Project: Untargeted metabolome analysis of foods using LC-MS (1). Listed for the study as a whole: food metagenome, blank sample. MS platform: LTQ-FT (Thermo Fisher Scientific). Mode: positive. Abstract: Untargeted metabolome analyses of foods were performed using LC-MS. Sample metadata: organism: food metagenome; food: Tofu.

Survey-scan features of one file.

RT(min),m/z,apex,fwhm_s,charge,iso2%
41.67,858.289,2.8e5,15,1,-
41.67,858.123,1.8e5,15,3,-
41.69,639.330,6.6e5,11,3,-
41.69,858.624,2.1e5,15,-,-
42.02,447.128,4.0e6,16,1,1
42.02,893.251,3.6e5,14,1,12
42.09,597.145,3.6e5,15,1,4
42.15,681.277,1.7e5,21,1,-
42.42,461.144,2.5e5,16,1,-
42.42,846.621,1.3e5,16,3,-
42.45,846.788,1.9e5,16,1,-
42.45,847.122,1.2e5,16,-,-
42.48,567.134,4.5e5,16,1,3
42.51,834.781,3.3e5,14,3,-
42.51,715.956,2.8e5,14,-,-
42.51,715.813,2.6e5,14,-,-
42.51,1001.939,2.2e5,12,1,-
42.51,716.100,2.2e5,14,-,-
42.51,715.671,1.9e5,14,1,-
42.51,1001.539,1.3e5,14,1,-
42.51,1002.140,1.3e5,14,-,-
42.54,834.947,5.4e5,16,1,-
42.54,835.282,3.6e5,14,-,-
42.54,1001.738,2.1e5,14,1,-
42.71,978.345,1.6e5,14,-,-
42.75,978.012,1.9e5,12,1,-
42.75,431.191,1.6e5,12,1,-
42.78,786.345,5.8e5,15,1,6
42.82,537.124,1.1e5,21,1,3
43.05,595.166,2.7e5,14,1,5
43.09,469.182,2.6e5,14,1,-
43.26,905.986,1.5e5,16,3,-
43.29,565.156,2.3e5,15,1,3
43.29,776.703,1.1e5,16,-,-
43.32,537.125,1.2e5,15,-,-
43.52,597.146,1.8e5,16,1,4
43.52,775.941,1.5e5,31,-,-
43.55,775.741,1.4e5,33,1,-
43.58,519.113,6.8e5,16,1,2
43.58,776.141,1.4e5,36,-,-
